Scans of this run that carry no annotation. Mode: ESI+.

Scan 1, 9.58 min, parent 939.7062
{"mz": [59.065, 317.204, 417.371, 419.353, 429.370, 431.351, 432.351, 445.373, 446.381, 460.373, 461.372, 463.382, 477.353, 495.363, 623.503, 645.493, 851.668, 854.734, 921.724, 922.741, 936.746, 939.716], "RelativeIntensity": [1, 1, 1, 1, 1, 1, 1, 2, 1, 1, 1, 1, 1, 1, 2, 1, 1, 1, 13, 1, 1, 100]}

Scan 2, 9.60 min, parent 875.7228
{"mz": [575.503, 576.507, 577.519, 578.522, 601.519, 602.522, 604.539, 858.763], "RelativeIntensity": [47, 88, 45, 71, 40, 100, 8, 18]}

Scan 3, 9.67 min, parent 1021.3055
{"mz": [59.065, 633.041, 633.176, 827.027, 827.195, 827.276, 827.731, 1003.124, 1003.497, 1021.307], "RelativeIntensity": [3, 2, 4, 6, 14, 3, 3, 3, 4, 100]}

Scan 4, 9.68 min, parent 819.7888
{"mz": [184.072, 282.280, 519.438, 520.444, 521.450, 522.454, 535.519, 546.459, 548.477, 563.551, 574.488, 576.505, 581.562, 591.583, 600.503, 601.513, 602.518, 604.532, 785.590, 801.591, 802.692, 819.789], "RelativeIntensity": [5, 13, 26, 66, 85, 78, 23, 6, 8, 82, 6, 6, 7, 20, 16, 58, 89, 5, 9, 7, 52, 100]}

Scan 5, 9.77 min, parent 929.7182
{"mz": [467.348, 468.356, 485.360, 599.502, 600.499, 601.507, 602.525, 603.522, 604.544, 605.554, 629.549, 630.552, 631.560, 632.566, 632.578, 663.425, 771.610, 871.680, 897.708, 897.745, 912.807, 912.838], "RelativeIntensity": [12, 17, 100, 12, 7, 11, 22, 6, 15, 11, 14, 33, 12, 13, 7, 53, 7, 7, 16, 17, 9, 11]}

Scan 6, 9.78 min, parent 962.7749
{"mz": [335.257, 337.271, 431.319, 432.315, 517.354, 621.485, 623.492, 623.512, 625.517, 641.510, 645.482, 647.503, 651.535, 675.526, 858.710, 876.677, 877.722, 880.740, 942.709, 942.747, 945.768, 962.771], "RelativeIntensity": [3, 3, 3, 3, 4, 19, 6, 3, 5, 3, 4, 5, 42, 6, 8, 4, 6, 3, 3, 5, 8, 100]}

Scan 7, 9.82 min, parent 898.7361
{"mz": [599.504, 600.509, 601.520, 881.761], "RelativeIntensity": [57, 4, 100, 32]}

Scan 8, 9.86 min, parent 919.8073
{"mz": [203.180, 269.227, 287.237, 337.275, 338.278, 597.489, 598.493, 599.504, 600.507, 621.489, 622.492, 623.504, 624.508, 884.724, 902.734, 916.844], "RelativeIntensity": [6, 6, 7, 15, 9, 57, 100, 4, 8, 13, 29, 26, 52, 5, 53, 7]}

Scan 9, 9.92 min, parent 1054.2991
{"mz": [221.083, 281.052, 341.029, 355.070, 415.034, 429.090, 503.107, 669.498, 695.493, 999.742, 1037.279, 1054.300], "RelativeIntensity": [3, 6, 4, 13, 2, 9, 5, 2, 13, 50, 4, 100]}

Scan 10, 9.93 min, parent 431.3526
{"mz": [116.968, 134.979, 195.036, 237.084], "RelativeIntensity": [27, 5, 72, 100]}

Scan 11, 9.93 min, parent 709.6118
{"mz": [151.077, 165.092, 177.090, 189.092, 191.108, 203.107, 231.140, 245.153, 265.261, 287.196, 427.357, 429.384, 445.332, 445.370, 485.364, 679.595, 709.616], "RelativeIntensity": [3, 22, 5, 4, 6, 6, 5, 4, 3, 2, 41, 4, 3, 45, 9, 6, 100]}

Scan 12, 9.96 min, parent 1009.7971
{"mz": [623.508, 647.503, 673.527, 949.730, 951.733, 1009.797], "RelativeIntensity": [6, 5, 4, 100, 65, 31]}

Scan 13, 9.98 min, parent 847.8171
{"mz": [263.237, 547.471, 548.476, 549.481, 550.486, 563.551, 573.484, 574.489, 575.501, 576.507, 577.512, 578.517, 591.581, 599.502, 600.507, 601.512, 602.517, 603.534, 604.534, 812.712, 830.723, 845.076], "RelativeIntensity": [6, 49, 70, 97, 100, 12, 16, 27, 15, 25, 6, 6, 15, 15, 17, 56, 78, 5, 4, 4, 50, 4]}

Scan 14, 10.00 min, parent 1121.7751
{"mz": [116.968, 195.035, 925.716, 926.732, 927.730, 1061.652, 1085.678, 1121.771], "RelativeIntensity": [4, 59, 2, 16, 52, 4, 3, 100]}

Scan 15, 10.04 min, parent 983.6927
{"mz": [901.727, 925.730, 983.694], "RelativeIntensity": [52, 55, 100]}

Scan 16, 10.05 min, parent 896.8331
{"mz": [263.237, 337.274, 597.488, 599.503, 600.543, 600.909, 601.516, 861.734, 879.744, 893.928], "RelativeIntensity": [8, 7, 15, 100, 13, 4, 16, 9, 76, 5]}

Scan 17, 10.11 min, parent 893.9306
{"mz": [261.220, 313.273, 324.101, 339.288, 549.489, 571.473, 573.484, 575.502, 576.383, 577.524, 592.538, 594.549, 597.490, 599.505, 611.560, 613.486, 625.520, 816.673, 828.667, 853.743, 858.712, 876.789], "RelativeIntensity": [7, 14, 7, 7, 33, 15, 70, 100, 7, 8, 10, 17, 54, 20, 8, 9, 9, 7, 19, 11, 29, 12]}

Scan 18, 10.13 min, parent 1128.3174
{"mz": [184.072, 221.084, 281.053, 341.024, 355.073, 429.088, 503.113, 603.531, 603.549, 604.537, 632.564, 647.480, 649.527, 675.531, 797.688, 826.775, 827.783, 828.792, 1111.067, 1111.302, 1124.474, 1128.314], "RelativeIntensity": [3, 4, 6, 3, 11, 13, 5, 9, 2, 9, 2, 2, 3, 6, 3, 2, 15, 38, 2, 2, 2, 100]}

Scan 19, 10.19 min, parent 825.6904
{"mz": [523.470, 545.457, 547.473, 551.505, 552.507, 575.505, 823.080, 825.695], "RelativeIntensity": [2, 2, 4, 14, 39, 4, 2, 100]}

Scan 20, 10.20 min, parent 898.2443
{"mz": [203.179, 269.227, 287.238, 313.274, 337.274, 575.504, 576.508, 599.504, 600.507, 623.501, 624.507, 880.749], "RelativeIntensity": [5, 4, 6, 6, 5, 52, 100, 13, 28, 12, 29, 31]}

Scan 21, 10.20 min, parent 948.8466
{"mz": [203.179, 315.269, 337.274, 339.291, 340.295, 599.504, 600.508, 601.518, 625.519, 626.523, 627.527, 649.516, 651.535, 913.766, 929.746, 931.774, 945.779], "RelativeIntensity": [4, 7, 5, 6, 4, 68, 7, 20, 11, 36, 38, 20, 100, 4, 6, 73, 4]}

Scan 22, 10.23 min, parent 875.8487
{"mz": [575.502, 576.507, 577.511, 578.515, 599.504, 600.507, 601.512, 602.517, 603.527, 604.533, 840.743, 858.755], "RelativeIntensity": [26, 74, 100, 87, 5, 29, 68, 73, 5, 4, 5, 57]}

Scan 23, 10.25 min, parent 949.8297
{"mz": [337.276, 339.289, 599.507, 600.507, 601.518, 602.523, 623.506, 624.505, 625.521, 626.523, 627.535, 628.538, 649.520, 650.526, 651.537, 652.540, 653.555, 654.557, 914.765, 927.738, 932.781, 946.792], "RelativeIntensity": [7, 9, 12, 22, 37, 64, 11, 20, 13, 30, 53, 100, 16, 35, 20, 45, 6, 11, 7, 13, 92, 9]}

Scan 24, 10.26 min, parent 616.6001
{"mz": [250.255, 262.252, 264.272, 280.271, 354.374, 498.158, 557.162, 586.585, 598.600, 614.192, 616.604], "RelativeIntensity": [4, 37, 2, 8, 4, 3, 11, 2, 12, 3, 100]}

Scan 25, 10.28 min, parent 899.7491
{"mz": [263.237, 599.504, 600.508, 601.519, 602.523, 603.537, 604.538, 864.753, 882.764, 896.939], "RelativeIntensity": [5, 48, 76, 67, 100, 5, 9, 8, 69, 5]}

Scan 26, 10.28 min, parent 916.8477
{"mz": [262.253, 264.266, 601.523, 603.532, 605.550, 612.608, 617.554, 619.556, 636.501, 636.645, 646.490, 899.762, 913.916, 916.848], "RelativeIntensity": [11, 3, 1, 2, 1, 19, 1, 1, 1, 1, 1, 1, 1, 100]}

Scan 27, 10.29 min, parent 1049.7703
{"mz": [116.968, 195.037, 700.542, 701.537, 702.553, 855.729, 903.723, 953.775, 1032.792, 1049.762], "RelativeIntensity": [6, 87, 6, 12, 28, 7, 6, 5, 6, 100]}

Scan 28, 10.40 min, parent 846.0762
{"mz": [211.206, 243.210, 263.239, 264.266, 415.366, 473.329, 523.467, 524.484, 545.451, 546.474, 547.473, 548.479, 549.494, 561.437, 573.495, 575.503, 599.510, 600.506, 743.595, 810.697, 828.711, 843.054], "RelativeIntensity": [6, 7, 10, 16, 10, 12, 10, 10, 15, 10, 87, 98, 7, 13, 24, 15, 23, 100, 9, 9, 42, 15]}

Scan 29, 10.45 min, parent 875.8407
{"mz": [263.237, 575.504, 576.507, 577.518, 578.522, 601.519, 602.523, 604.537, 858.763, 873.008], "RelativeIntensity": [4, 57, 90, 54, 83, 58, 100, 6, 22, 5]}

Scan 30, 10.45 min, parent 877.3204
{"mz": [575.503, 576.507, 577.514, 578.521, 579.525, 601.520, 602.523, 603.528, 604.537, 859.770, 875.794], "RelativeIntensity": [33, 68, 100, 67, 31, 32, 70, 53, 6, 13, 13]}

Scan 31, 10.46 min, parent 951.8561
{"mz": [287.237, 313.252, 339.290, 601.522, 602.523, 603.533, 604.537, 624.504, 625.519, 626.522, 627.535, 628.540, 629.549, 630.555, 649.516, 650.519, 651.534, 652.539, 653.553, 654.553, 934.796, 948.808], "RelativeIntensity": [4, 6, 6, 5, 7, 67, 100, 7, 6, 11, 5, 9, 33, 50, 4, 9, 20, 47, 8, 16, 50, 6]}

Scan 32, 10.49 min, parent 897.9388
{"mz": [575.502, 576.505, 598.486, 599.503, 600.506, 601.520, 602.525, 624.506, 880.750], "RelativeIntensity": [5, 12, 4, 49, 100, 5, 6, 4, 47]}

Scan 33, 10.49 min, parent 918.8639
{"mz": [263.236, 264.269, 265.251, 339.291, 341.302, 392.386, 575.507, 577.520, 599.501, 601.518, 603.534, 605.548, 614.528, 614.623, 619.567, 627.535, 858.713, 883.777, 900.777, 915.941, 915.982, 918.864], "RelativeIntensity": [1, 12, 1, 1, 1, 1, 1, 1, 7, 13, 13, 1, 1, 15, 1, 2, 2, 2, 1, 1, 1, 100]}

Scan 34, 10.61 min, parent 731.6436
{"mz": [59.063, 165.099, 184.073, 383.367, 731.654], "RelativeIntensity": [75, 43, 100, 66, 91]}

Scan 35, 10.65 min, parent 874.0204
{"mz": [573.488, 574.493, 575.504, 576.507, 578.520, 599.503, 600.507, 601.523, 602.526, 856.749], "RelativeIntensity": [8, 16, 49, 100, 4, 27, 66, 7, 14, 42]}

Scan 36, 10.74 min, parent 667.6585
{"mz": [369.351, 370.355], "RelativeIntensity": [70, 100]}

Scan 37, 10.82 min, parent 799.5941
{"mz": [135.116, 343.195, 397.385, 403.218, 411.039, 723.618, 799.590], "RelativeIntensity": [2, 46, 12, 4, 3, 3, 100]}

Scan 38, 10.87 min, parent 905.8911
{"mz": [575.505, 576.507, 603.535, 604.539, 605.550, 606.553, 607.566, 608.569, 631.565, 632.568, 888.807], "RelativeIntensity": [5, 8, 53, 100, 44, 81, 19, 34, 6, 14, 5]}

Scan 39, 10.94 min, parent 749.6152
{"mz": [147.119, 149.133, 161.136, 193.195, 205.200, 215.177, 321.207, 321.225, 353.244, 369.353, 369.380, 381.230, 381.246, 673.617, 749.621], "RelativeIntensity": [1, 1, 1, 1, 1, 1, 2, 1, 3, 12, 2, 3, 1, 4, 100]}

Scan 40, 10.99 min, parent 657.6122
{"mz": [195.040, 289.272, 327.052, 369.355, 397.384, 398.383, 592.367, 592.387, 657.611], "RelativeIntensity": [3, 18, 4, 16, 3, 3, 4, 6, 100]}

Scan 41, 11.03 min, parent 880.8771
{"mz": [551.504, 579.535, 607.566], "RelativeIntensity": [11, 100, 71]}

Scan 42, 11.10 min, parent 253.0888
{"mz": [59.064, 114.953, 116.969, 134.979, 195.036, 253.090], "RelativeIntensity": [45, 4, 84, 7, 100, 7]}

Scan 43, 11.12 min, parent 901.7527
{"mz": [599.506, 600.508, 601.520, 602.524, 603.535, 604.539, 884.779], "RelativeIntensity": [5, 8, 52, 100, 33, 59, 23]}

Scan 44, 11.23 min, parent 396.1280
{"mz": [113.133, 140.987, 149.026, 195.031, 201.046, 202.047, 218.020, 220.056, 335.987, 361.205, 379.210], "RelativeIntensity": [5, 37, 23, 13, 100, 98, 10, 22, 8, 13, 9]}

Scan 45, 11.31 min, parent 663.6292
{"mz": [71.087, 109.102, 327.079, 439.196, 495.267, 551.326, 607.392, 607.437, 661.562, 663.631], "RelativeIntensity": [1, 1, 2, 2, 8, 10, 6, 1, 1, 100]}

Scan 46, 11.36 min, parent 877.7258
{"mz": [575.505, 576.508, 577.520, 578.524, 579.533, 580.538, 597.486, 603.535, 604.539, 621.482, 874.945, 877.728], "RelativeIntensity": [2, 2, 7, 13, 1, 2, 1, 5, 9, 1, 1, 100]}

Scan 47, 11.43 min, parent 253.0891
{"mz": [59.064, 116.969, 134.979, 195.036, 253.089], "RelativeIntensity": [46, 81, 7, 100, 9]}

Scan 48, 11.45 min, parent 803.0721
{"mz": [377.064, 393.038, 609.047, 803.071], "RelativeIntensity": [6, 100, 36, 52]}

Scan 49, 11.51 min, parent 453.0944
{"mz": [217.018, 259.065, 453.094], "RelativeIntensity": [32, 100, 26]}

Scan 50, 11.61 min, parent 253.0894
{"mz": [59.064, 116.969, 134.979, 195.036, 253.090], "RelativeIntensity": [46, 81, 7, 100, 10]}

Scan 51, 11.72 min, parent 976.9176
{"mz": [563.502, 577.520, 591.538, 605.554, 619.561, 647.596, 649.612, 675.627, 677.646, 689.647, 691.657, 703.659, 705.674, 717.676, 719.691, 782.565, 891.748, 907.764, 976.927], "RelativeIntensity": [3, 8, 4, 4, 1, 1, 2, 4, 15, 3, 1, 8, 1, 3, 1, 1, 1, 1, 100]}

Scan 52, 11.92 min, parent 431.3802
{"mz": [116.969, 134.978, 195.036, 237.083, 431.382], "RelativeIntensity": [23, 4, 74, 100, 13]}

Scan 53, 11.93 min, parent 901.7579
{"mz": [599.505, 600.507, 601.520, 602.524, 603.534, 604.539, 884.780], "RelativeIntensity": [4, 9, 50, 100, 30, 60, 22]}

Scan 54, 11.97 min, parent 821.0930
{"mz": [217.019, 238.999, 393.037, 433.027, 450.979, 519.441, 521.457, 523.472, 547.473, 549.488, 575.504, 577.522, 603.533, 609.048, 626.996, 627.054, 803.068, 803.711, 821.087], "RelativeIntensity": [6, 30, 42, 49, 8, 6, 42, 79, 94, 17, 100, 6, 27, 50, 69, 34, 51, 5, 13]}

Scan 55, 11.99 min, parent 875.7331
{"mz": [575.504, 576.507, 577.519, 578.524, 601.520, 602.523, 604.537, 858.763], "RelativeIntensity": [48, 94, 45, 81, 46, 100, 8, 18]}

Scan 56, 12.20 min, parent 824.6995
{"mz": [523.473, 551.503, 579.532], "RelativeIntensity": [4, 100, 7]}

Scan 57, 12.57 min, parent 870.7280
{"mz": [549.488, 571.470, 573.489, 575.504, 597.486, 599.504, 601.517, 853.728], "RelativeIntensity": [6, 8, 100, 17, 15, 57, 5, 35]}

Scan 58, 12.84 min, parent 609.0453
{"mz": [217.017, 393.036, 609.052], "RelativeIntensity": [15, 100, 14]}

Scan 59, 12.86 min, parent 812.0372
{"mz": [441.990, 515.906, 575.958, 616.170, 618.007, 812.030], "RelativeIntensity": [13, 5, 5, 4, 100, 28]}

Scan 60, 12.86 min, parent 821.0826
{"mz": [217.018, 238.999, 393.036, 433.024, 450.976, 521.459, 540.890, 575.502, 584.947, 609.047, 626.996, 627.053, 627.092, 803.065], "RelativeIntensity": [6, 26, 41, 59, 13, 4, 5, 4, 6, 48, 100, 31, 7, 100]}

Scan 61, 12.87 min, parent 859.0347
{"mz": [448.995, 665.003, 859.035], "RelativeIntensity": [14, 100, 45]}

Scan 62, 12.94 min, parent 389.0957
{"mz": [116.969, 134.979, 195.036, 371.055], "RelativeIntensity": [32, 6, 100, 17]}

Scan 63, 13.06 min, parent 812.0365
{"mz": [441.988, 515.902, 618.005, 812.036], "RelativeIntensity": [11, 4, 100, 27]}

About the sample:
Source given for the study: Homo sapiens/Rattus norvegicus
Study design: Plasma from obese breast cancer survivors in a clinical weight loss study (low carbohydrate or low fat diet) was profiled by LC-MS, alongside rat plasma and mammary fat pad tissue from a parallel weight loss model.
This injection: method: QTOF positive mode
Data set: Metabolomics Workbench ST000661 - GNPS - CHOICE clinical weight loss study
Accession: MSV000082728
